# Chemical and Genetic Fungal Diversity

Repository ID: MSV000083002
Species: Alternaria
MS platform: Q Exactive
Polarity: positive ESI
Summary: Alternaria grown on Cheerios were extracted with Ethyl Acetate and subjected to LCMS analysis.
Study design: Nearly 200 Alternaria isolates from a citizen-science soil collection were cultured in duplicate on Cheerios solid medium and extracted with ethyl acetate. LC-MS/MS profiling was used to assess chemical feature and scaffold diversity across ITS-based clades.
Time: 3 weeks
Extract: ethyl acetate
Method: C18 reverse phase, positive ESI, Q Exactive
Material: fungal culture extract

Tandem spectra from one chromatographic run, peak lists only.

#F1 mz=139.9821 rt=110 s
m/z (Th)	Abund
139.9819	87.65
117.9659	6.15
116.9659	100.00
115.9701	3.22
98.9552	4.87
95.0854	3.37
80.9449	8.33
74.0963	9.67

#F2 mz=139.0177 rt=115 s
m/z (Th)	Abund
116.9660	100.00
115.9820	3.18
115.9699	11.69
114.9706	3.30
98.9553	4.91
97.0646	4.55
93.0696	3.96
83.0488	4.01
80.9449	8.86
74.0964	6.54
56.9650	6.48

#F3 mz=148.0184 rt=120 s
m/z (Th)	Abund
148.0184	65.75
144.8965	27.09
138.0342	33.90
131.0490	42.37
124.0146	57.30
121.0282	100.00
105.0321	26.89
103.0541	48.15
97.0076	57.14

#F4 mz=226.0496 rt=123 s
m/z (Th)	Abund
199.0191	26.29
198.0224	5.65
185.9874	21.25
185.0231	8.81
184.9883	3.60
184.9690	3.22
181.0084	8.01
180.0179	13.05
167.9767	8.76
162.0070	100.00
161.9697	10.89
157.9925	17.11
156.9962	3.83
143.9966	31.10
134.0125	4.81
117.9792	3.12
116.0017	3.01
114.9559	3.66
102.9701	9.46
90.9765	21.15
84.9596	44.51

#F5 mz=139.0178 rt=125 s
m/z (Th)	Abund
116.9660	100.00
115.9818	3.51
115.9698	11.04
114.9707	4.52
98.9554	4.80
97.0648	4.30
93.0697	3.31
83.0490	4.41
80.9449	7.40
74.0962	5.83
56.9650	6.29

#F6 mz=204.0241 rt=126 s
m/z (Th)	Abund
187.0959	3.04
185.0230	4.81
180.0168	5.59
176.9716	5.32
162.9981	11.90
162.0071	33.76
146.9611	4.88
143.9966	11.39
140.9822	4.61
139.9819	100.00
138.9860	4.94
116.9660	3.88
102.9700	6.87
84.9595	25.76

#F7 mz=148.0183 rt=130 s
m/z (Th)	Abund
148.0189	100.00
127.9059	12.70
124.0146	20.55
123.9644	25.56
121.0647	31.52
121.0281	26.66
103.0543	22.56
91.0542	15.90
72.0806	14.85

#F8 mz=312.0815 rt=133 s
m/z (Th)	Abund
288.9267	8.05
271.9175	13.01
266.9108	91.94
248.9217	7.42
248.8994	94.82
244.9143	9.19
244.0944	100.00
238.9157	32.35
230.8893	9.12
220.9057	31.74
210.9208	8.95
200.1039	11.73
192.9111	33.40
174.9001	8.07
149.0237	7.20
91.0544	6.23
90.9765	41.28
84.9597	35.18
67.9151	4.85
59.0675	5.13
54.9387	5.29

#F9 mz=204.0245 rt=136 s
m/z (Th)	Abund
187.0961	3.08
185.0226	3.56
180.0182	3.71
162.9978	14.14
162.0072	23.46
143.9966	7.71
140.9817	5.92
139.9820	100.00
138.9860	3.52
116.9659	5.95
102.9704	3.92
84.9595	18.30
80.9450	3.78

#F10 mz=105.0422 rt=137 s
m/z (Th)	Abund
105.0445	25.98
86.0601	4.35
64.0159	11.10
61.0398	35.01
59.0685	4.17
58.0653	100.00

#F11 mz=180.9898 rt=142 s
m/z (Th)	Abund
179.0606	6.32
163.0453	3.18
158.9933	5.72
157.9925	100.00
156.9966	4.69
140.9820	3.18
140.0680	8.07
139.9818	57.32
135.0803	3.43
129.9787	8.22
121.0645	11.40
120.0444	4.95
116.9657	12.52
116.0019	8.57
111.9681	13.44
97.9912	6.33
89.0596	3.22
56.9650	21.20

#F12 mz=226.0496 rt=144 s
m/z (Th)	Abund
199.0190	28.64
198.0231	5.07
185.9874	17.43
185.0233	14.82
184.9892	3.44
181.0077	6.78
180.0177	15.42
167.9769	8.95
162.0071	100.00
161.9696	12.09
157.9925	15.59
143.9965	34.25
117.9800	4.87
114.9562	3.25
102.9700	9.40
90.9766	18.82
84.9596	41.19

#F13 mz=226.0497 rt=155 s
m/z (Th)	Abund
199.0191	22.42
198.0228	4.58
185.9874	15.50
185.0231	14.59
184.9896	3.99
181.0082	5.36
180.0177	13.87
167.9768	6.01
162.0071	100.00
161.9697	13.17
157.9926	13.02
143.9966	33.57
134.0124	3.56
120.9807	3.02
117.9796	4.47
116.0019	3.99
114.9561	3.52
102.9701	9.88
90.9765	17.70
84.9596	44.53

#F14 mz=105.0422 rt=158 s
m/z (Th)	Abund
105.0446	31.71
64.0160	13.15
61.0399	33.13
58.0654	100.00

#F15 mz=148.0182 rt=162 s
m/z (Th)	Abund
148.0183	100.00
124.0147	39.97
123.9639	51.07
121.0281	22.49
109.0920	18.56
106.0343	17.08
105.0333	24.16
97.0073	33.77
93.0692	22.89

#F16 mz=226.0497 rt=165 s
m/z (Th)	Abund
199.0191	24.29
198.0230	5.27
185.9876	15.70
185.0230	17.47
184.9891	5.03
181.0081	8.04
180.0179	12.88
167.9768	8.48
162.0071	100.00
161.9698	11.27
157.9926	14.84
143.9966	33.89
134.0129	3.88
117.9795	4.87
116.0019	3.28
102.9701	8.47
90.9766	18.86
84.9596	45.51

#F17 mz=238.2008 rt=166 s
m/z (Th)	Abund
198.1123	100.00
198.0832	4.03
197.0806	67.09
181.0858	5.06
153.0907	8.10
137.0595	15.97
109.0648	6.46
90.9766	3.55
81.0699	4.58

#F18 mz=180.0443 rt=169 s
m/z (Th)	Abund
163.0451	4.71
157.9925	100.00
156.9962	14.86
155.9971	4.42
140.0680	6.35
139.9817	37.38
139.0179	5.78
138.9859	5.99
134.0120	4.44
129.9784	4.24
121.0648	18.81
120.0521	5.51
120.0438	10.29
116.9655	9.98
116.0018	28.32
111.9683	9.84
107.0699	4.03
97.9912	30.88
89.0593	3.87
70.9420	4.22
58.0652	4.06
56.9650	63.82

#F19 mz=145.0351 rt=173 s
m/z (Th)	Abund
145.0349	14.45
122.0191	100.00
121.9659	31.79
100.1119	12.51
84.9596	3.95
62.9293	3.54

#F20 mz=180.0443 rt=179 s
m/z (Th)	Abund
163.0464	6.98
157.9925	100.00
157.9722	5.07
156.9965	16.41
155.9967	6.68
140.0680	10.52
139.9817	42.14
139.0179	7.79
138.9854	4.32
134.0121	5.37
129.9788	6.87
121.0646	19.62
120.0522	6.89
120.0439	10.88
116.9654	9.92
116.0017	35.11
111.9682	11.79
107.0700	3.99
97.9912	37.82
89.0594	4.35
58.0653	4.64
56.9650	79.83

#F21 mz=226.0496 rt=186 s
m/z (Th)	Abund
199.0190	30.59
198.0230	5.29
197.0235	3.15
185.9874	18.27
185.0230	25.76
184.9887	5.02
184.0964	3.33
181.0084	8.35
180.0177	13.70
167.9768	7.92
162.0070	100.00
161.9695	14.95
157.9926	17.69
143.9966	34.64
134.0124	5.71
117.9794	5.29
116.0016	3.71
114.9560	3.31
102.9700	8.40
90.9766	17.68
84.9595	48.32

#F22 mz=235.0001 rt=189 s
m/z (Th)	Abund
217.0855	100.00
208.0136	37.07
207.0799	3.97
194.9831	4.19
193.9733	12.43
191.0699	35.21
190.0026	3.64
189.0907	37.29
185.0589	15.76
179.1065	29.57
176.9718	11.38
175.0750	30.79
174.0681	3.55
170.9575	36.20
161.0955	15.43
152.9471	17.30
151.0181	3.30
82.0261	9.82
57.0700	16.62

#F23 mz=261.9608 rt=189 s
m/z (Th)	Abund
221.0801	6.10
220.9334	9.86
205.0858	5.50
90.9765	100.00

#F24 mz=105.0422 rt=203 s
m/z (Th)	Abund
105.0445	25.46
64.0159	27.20
61.0398	35.64
59.0687	3.89
58.0653	100.00

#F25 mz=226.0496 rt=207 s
m/z (Th)	Abund
203.0336	4.26
199.0191	27.08
198.0230	5.44
185.9874	17.79
185.0229	26.66
184.9867	6.35
184.0964	4.00
181.0082	6.43
180.0175	12.95
167.9768	7.26
162.0070	100.00
161.9697	14.34
157.9924	15.17
143.9965	32.45
134.0121	3.99
117.9794	4.07
116.0018	3.64
115.9637	3.33
114.9560	4.77
102.9700	8.94
90.9765	15.80
84.9595	48.27

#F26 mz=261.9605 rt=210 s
m/z (Th)	Abund
233.0802	6.60
221.0802	6.85
220.9339	11.60
217.0852	20.63
205.0856	5.28
90.9765	100.00

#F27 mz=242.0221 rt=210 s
m/z (Th)	Abund
218.9826	4.29
218.0065	14.36
201.0145	14.94
200.9953	54.05
200.9705	4.06
200.1179	5.29
200.0900	4.56
199.9980	16.98
199.0192	5.04
177.9796	100.00
177.9552	12.85
176.9944	4.23
159.9887	15.45
159.9688	85.21
157.9927	4.23
149.9843	20.64
133.9895	6.28
131.9740	46.44
115.9790	22.99
113.0593	4.73
72.9371	4.60
60.0445	5.15

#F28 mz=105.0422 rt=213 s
m/z (Th)	Abund
105.0447	19.24
86.0600	3.68
64.0159	33.74
61.0398	29.74
59.0686	4.35
58.0654	100.00

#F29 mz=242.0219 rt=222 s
m/z (Th)	Abund
218.9819	6.71
218.0072	7.43
200.9953	61.52
200.9738	6.09
200.2007	6.70
200.1175	6.46
199.9965	10.01
199.0189	8.32
195.9654	6.32
181.0083	7.06
178.9979	6.51
177.9795	100.00
177.9558	7.83
173.0003	5.89
159.9881	18.23
159.9689	92.29
154.9903	5.50
149.9845	19.62
133.9896	7.50
131.9741	54.00
115.9792	15.67
82.0261	5.18

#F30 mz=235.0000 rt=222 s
m/z (Th)	Abund
217.1063	4.28
217.0856	100.00
208.0137	28.75
194.9810	4.38
193.9733	18.27
193.0489	3.50
191.0700	47.34
190.0031	3.77
189.0906	32.61
188.9673	3.29
185.0590	16.06
179.1068	24.41
179.0706	16.31
176.9718	10.82
175.0749	33.29
174.0670	4.61
170.9574	51.51
161.0957	14.30
152.9471	22.00
82.0261	9.67
57.0700	21.62

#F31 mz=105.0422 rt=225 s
m/z (Th)	Abund
105.0446	17.75
86.0597	4.33
64.0159	23.06
61.0398	24.10
58.0653	100.00

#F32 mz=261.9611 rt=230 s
m/z (Th)	Abund
221.0806	5.62
220.9333	9.85
177.0912	6.60
90.9765	100.00

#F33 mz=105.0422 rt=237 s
m/z (Th)	Abund
105.0445	21.37
86.0597	3.19
73.0477	3.02
64.0159	34.89
61.0398	34.64
58.0653	100.00

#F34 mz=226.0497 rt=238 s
m/z (Th)	Abund
209.0028	3.93
199.0191	26.07
198.0225	5.05
185.9874	16.86
185.0231	35.64
184.9858	7.49
184.0965	4.06
181.0083	7.09
180.0176	14.89
167.9766	7.49
162.9673	4.50
162.0071	100.00
161.9696	16.96
157.9928	13.73
143.9965	36.11
117.9797	4.63
116.0020	5.00
115.9637	4.59
114.9564	5.88
102.9701	12.16
90.9765	16.10
84.9596	54.98

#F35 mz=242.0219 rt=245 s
m/z (Th)	Abund
218.9821	4.89
218.0082	6.19
201.0133	11.57
200.9954	51.17
200.1183	6.45
199.9968	8.37
199.0193	5.68
177.9794	100.00
177.9556	8.21
176.9955	5.67
159.9881	18.03
159.9689	85.69
157.9919	5.75
154.9903	5.71
149.9843	19.34
133.9897	4.49
131.9742	44.38
115.9792	17.29
102.0912	4.39
80.9479	6.02

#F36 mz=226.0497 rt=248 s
m/z (Th)	Abund
203.0341	4.05
199.0192	23.78
198.0233	4.79
185.9873	14.69
185.0231	34.06
184.9856	8.15
184.0969	3.97
181.0081	6.11
180.0177	12.60
167.9770	7.04
162.9677	3.52
162.0071	100.00
161.9696	16.00
157.9925	12.32
143.9966	34.79
117.9798	4.97
116.0017	3.62
115.9642	3.68
114.9566	4.49
102.9701	10.86
90.9765	14.56
84.9596	51.71

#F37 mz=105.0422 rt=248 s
m/z (Th)	Abund
105.0447	20.14
64.0159	34.67
61.0398	29.05
59.0687	3.67
58.0653	100.00

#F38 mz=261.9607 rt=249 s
m/z (Th)	Abund
221.0809	7.99
220.9347	10.00
90.9765	100.00
70.0760	12.81

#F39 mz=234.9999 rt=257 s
m/z (Th)	Abund
218.0894	3.34
217.0855	100.00
208.0137	19.29
195.0651	4.87
193.9743	16.61
191.0698	50.57
189.0906	33.20
185.0595	13.91
179.1060	25.02
179.0694	3.01
176.9707	3.13
175.0750	32.35
174.0666	8.81
170.9575	42.89
161.0956	14.91
152.9466	21.34
101.0591	3.10
57.0700	18.12

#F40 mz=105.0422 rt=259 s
m/z (Th)	Abund
105.0446	19.96
86.0596	3.08
64.0158	38.75
61.0398	38.55
59.0687	5.28
58.0653	100.00

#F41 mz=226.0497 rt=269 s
m/z (Th)	Abund
209.1528	10.88
199.0191	17.82
198.0231	3.17
185.9871	9.16
185.0231	41.21
184.9859	7.07
184.0966	5.00
181.0083	4.43
180.0177	12.32
167.9770	4.97
162.9671	3.45
162.0071	100.00
161.9697	15.11
157.9926	8.79
143.9966	36.13
140.9956	3.25
117.9796	5.33
116.0015	3.19
114.9561	4.11
102.9702	10.41
90.9765	17.54
84.9595	51.76

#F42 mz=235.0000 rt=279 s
m/z (Th)	Abund
217.0854	100.00
208.0133	15.80
193.9739	19.88
191.0702	41.67
189.0905	25.26
185.0597	11.87
179.1060	20.68
179.0709	3.05
175.0753	31.43
174.0675	8.07
170.9575	32.97
161.0961	11.25
152.9470	20.30
57.0702	14.48

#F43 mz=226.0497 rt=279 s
m/z (Th)	Abund
203.0330	4.41
199.0191	16.25
185.9873	10.48
185.0231	42.80
184.9860	8.77
184.0963	4.42
180.0177	13.07
167.9768	3.98
162.0071	100.00
161.9697	13.33
160.9867	4.66
157.9927	10.16
143.9965	36.82
140.9954	4.42
125.9861	3.89
117.9796	4.79
116.0018	3.94
115.9640	3.89
114.9563	5.45
102.9702	9.84
90.9765	17.71
84.9596	55.76

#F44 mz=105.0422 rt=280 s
m/z (Th)	Abund
105.0445	23.23
64.0159	39.06
61.0398	37.77
59.0688	3.40
58.0653	100.00

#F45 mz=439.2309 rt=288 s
m/z (Th)	Abund
439.2304	100.00
411.2375	1.61
403.2091	2.70
80.9479	1.50
70.8873	3.40

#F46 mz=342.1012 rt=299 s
m/z (Th)	Abund
342.1015	11.18
302.0786	11.32
301.0747	100.00

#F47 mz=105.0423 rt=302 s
m/z (Th)	Abund
105.0447	16.37
86.0600	3.65
64.0159	36.79
61.0399	33.91
58.0653	100.00

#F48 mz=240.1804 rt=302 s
m/z (Th)	Abund
199.1158	28.17
198.1122	100.00
195.1227	4.96
181.0858	5.45
153.0909	10.30
142.0497	3.53
139.0388	3.09
125.0231	4.93
95.0854	5.58
89.0596	3.47
81.0698	4.70

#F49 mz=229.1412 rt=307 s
m/z (Th)	Abund
229.1405	100.00
201.0156	7.26
189.0556	3.50
187.9838	5.60
175.1479	5.29
166.0003	4.91
165.9621	4.96
116.9361	3.36
109.1012	6.96
97.1013	3.73
95.0854	8.12
70.0652	4.64

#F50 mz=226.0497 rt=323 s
m/z (Th)	Abund
203.0342	6.07
199.0191	11.51
185.9870	8.11
185.0230	52.34
184.9855	15.12
184.0960	5.34
180.0176	13.32
162.0071	100.00
161.9695	22.51
160.9867	5.39
157.9930	5.41
143.9966	39.38
140.9958	5.57
134.0125	4.89
132.9661	6.25
125.9858	5.58
117.9795	8.60
115.9639	5.91
114.9562	8.18
102.9702	10.33
90.9765	16.60
84.9596	56.45

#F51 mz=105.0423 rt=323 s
m/z (Th)	Abund
105.0448	16.11
64.0159	41.43
61.0398	30.74
59.0687	4.81
58.0653	100.00

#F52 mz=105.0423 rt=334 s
m/z (Th)	Abund
105.0447	22.40
91.1282	3.13
64.0159	57.42
61.0398	47.02
59.0687	11.07
58.0653	100.00
57.0191	3.16

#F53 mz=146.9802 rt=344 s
m/z (Th)	Abund
146.9801	51.66
124.0146	18.21
123.9642	100.00
105.9539	3.34
64.9274	11.32

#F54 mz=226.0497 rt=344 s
m/z (Th)	Abund
199.0184	8.52
185.9856	7.48
185.0230	63.48
184.9856	26.07
184.0963	12.10
180.0174	14.07
162.0071	100.00
161.9694	36.47
160.9865	10.03
157.9925	6.77
143.9966	40.06
143.9587	5.96
140.9957	9.28
132.9669	7.34
117.9797	11.12
116.9717	5.71
115.9638	5.90
114.9559	9.97
102.9700	9.81
101.9497	6.39
90.9765	18.99
84.9596	63.23

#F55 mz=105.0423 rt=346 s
m/z (Th)	Abund
105.0446	14.23
76.0756	3.10
64.0159	47.29
61.0398	35.86
59.0688	4.32
58.0653	100.00

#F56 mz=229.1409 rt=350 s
m/z (Th)	Abund
229.1407	100.00
201.0152	3.79
189.0143	3.18
132.0703	2.35
95.0856	2.91
90.9542	2.47
53.0343	2.17

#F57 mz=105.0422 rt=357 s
m/z (Th)	Abund
105.0446	12.71
86.0600	3.12
64.0159	45.68
61.0398	28.56
58.0653	100.00

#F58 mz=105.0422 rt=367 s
m/z (Th)	Abund
105.0445	11.11
86.0600	3.10
64.0158	50.73
61.0398	36.06
59.0687	3.28
58.0653	100.00

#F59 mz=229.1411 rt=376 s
m/z (Th)	Abund
229.1408	100.00
216.7646	2.33
188.9798	3.25
187.9821	3.03
184.8539	2.68
180.0833	2.41
165.9993	2.88
165.9621	3.85
163.9648	2.91
124.0864	2.81
95.0854	5.41
81.0697	3.65
70.0651	2.54
57.0702	2.61

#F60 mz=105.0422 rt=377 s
m/z (Th)	Abund
105.0447	13.79
64.0158	44.48
61.0398	35.99
59.0688	3.14
58.0653	100.00

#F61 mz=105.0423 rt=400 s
m/z (Th)	Abund
105.0445	17.10
86.0598	3.69
64.0159	51.46
61.0398	34.18
60.0810	4.45
59.0688	3.03
58.0653	100.00

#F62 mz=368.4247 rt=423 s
m/z (Th)	Abund
368.4242	100.00
340.3225	2.22
316.2129	2.64
311.2943	1.99
196.1333	1.89
173.1322	2.02
123.1160	1.75
116.1066	1.99
102.0912	2.15
81.0699	1.39
80.0330	1.15
60.0809	1.30

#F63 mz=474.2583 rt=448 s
m/z (Th)	Abund
474.2578	100.00
457.4776	3.16
456.2462	3.47
430.2334	3.97
412.2865	8.00
296.6855	3.17
273.0585	15.31
270.0857	3.08
229.0683	20.24
214.1066	13.89
150.0105	3.44
96.9439	3.31
62.9815	4.09
59.0605	3.82
58.9342	2.96
